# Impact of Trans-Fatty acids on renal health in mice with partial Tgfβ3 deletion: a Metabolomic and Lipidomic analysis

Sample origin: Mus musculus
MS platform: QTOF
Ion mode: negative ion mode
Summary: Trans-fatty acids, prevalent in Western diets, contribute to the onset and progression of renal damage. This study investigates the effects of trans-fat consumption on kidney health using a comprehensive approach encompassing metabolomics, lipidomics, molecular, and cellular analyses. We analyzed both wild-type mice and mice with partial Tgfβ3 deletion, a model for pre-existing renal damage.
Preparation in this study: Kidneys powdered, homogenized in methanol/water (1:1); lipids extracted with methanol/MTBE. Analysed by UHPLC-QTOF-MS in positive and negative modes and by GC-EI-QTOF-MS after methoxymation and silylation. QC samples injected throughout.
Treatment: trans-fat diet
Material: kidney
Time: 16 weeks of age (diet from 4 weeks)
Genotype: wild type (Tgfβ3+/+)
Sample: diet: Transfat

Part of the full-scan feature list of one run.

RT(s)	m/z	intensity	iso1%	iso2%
75	174.878	1.0e3	-	-
76	219.968	1.8e3	-	-
76	217.861	1.4e3	-	-
76	200.997	9.2e2	-	-
76	155.989	8.8e2	-	-
76	183.923	8.7e2	-	-
77	370.003	1.9e3	-	-
77	430.006	1.8e3	-	-
77	307.856	1.8e3	-	-
77	131.897	9.5e2	-	-
77	257.008	9.4e2	-	-
78	204.981	1.3e3	-	-
78	340.989	9.9e2	-	-
79	281.968	1.2e3	-	-
79	151.888	8.9e2	-	-
80	315.254	2.4e3	-	-
80	331.028	1.5e3	-	-
80	233.155	1.2e3	-	-
80	186.934	9.8e2	-	-
80	401.976	9.5e2	-	-
80	296.992	9.2e2	-	-
80	365.921	8.5e2	-	-
81	429.048	2.8e3	-	-
82	184.950	1.8e3	-	-
82	262.911	9.6e2	-	-
83	459.005	2.4e3	-	-
83	269.212	1.3e3	-	-
83	327.034	1.2e3	-	-
83	485.215	1.1e3	-	-
85	534.022	1.4e3	-	-
86	191.954	2.0e3	-	-
86	352.858	1.7e3	-	-
86	151.923	1.4e3	-	-
87	181.926	1.9e3	-	-
87	350.127	1.4e3	-	-
87	1186.149	1.2e3	-	-
87	299.026	9.7e2	-	-
87	310.985	9.5e2	-	-
88	244.972	1.7e3	-	-
89	230.956	1.1e3	-	-
89	285.928	9.1e2	-	-
89	347.092	9.0e2	-	-
90	249.979	1.3e3	-	-
90	248.964	1.1e3	-	-
91	403.048	2.2e3	-	-
91	413.003	1.5e3	-	-
91	310.965	1.5e3	-	-
93	173.871	1.3e3	-	-
93	118.941	9.5e2	-	-
97	415.319	9.5e2	-	-
97	431.243	9.5e2	-	-
97	271.228	8.5e2	-	-
98	485.140	2.0e3	48	-
98	377.162	1.6e3	-	-
98	323.169	1.4e3	27	-
98	152.897	1.3e3	-	-
98	285.039	9.9e2	-	-
98	184.003	9.3e2	-	-
99	295.228	2.3e3	22	-
99	492.355	1.1e3	-	-
100	221.155	1.4e3	-	-
100	255.233	1.1e3	-	-
101	211.001	1.6e3	-	-
101	664.065	1.5e3	37	-
101	128.975	9.6e2	-	-
102	211.021	2.2e3	-	-
102	172.866	8.9e2	-	-
103	300.048	9.8e2	-	-
104	421.188	1.1e3	-	-
104	181.064	1.0e3	-	-
105	376.951	1.2e3	-	-
105	57.951	8.9e2	-	-
105	151.890	8.9e2	-	-
107	194.923	8.4e2	-	-
108	183.011	2.8e3	-	-
108	379.157	2.2e3	28	-
108	197.028	1.9e3	-	-
109	529.306	1.8e3	-	-
109	573.332	1.1e3	-	-
109	431.243	9.4e2	-	-
110	477.067	1.4e3	-	-
110	237.020	1.1e3	-	-
110	328.187	9.8e2	-	-
114	533.023	1.8e3	-	-
114	184.002	1.0e3	-	-
114	281.249	1.0e3	-	-
117	459.276	1.8e3	-	-
117	225.917	1.3e3	-	-
118	329.958	1.2e3	-	-
119	352.855	1.7e3	-	-
119	282.011	1.6e3	-	-
120	361.167	1.6e3	-	-
122	248.081	2.6e3	-	-
124	147.965	2.5e3	-	-
124	182.897	8.6e2	-	-
125	450.263	1.1e3	-	-
126	235.925	1.6e3	-	-
127	410.238	1.4e3	-	-
127	555.273	1.4e3	-	-
127	292.987	8.8e2	-	-
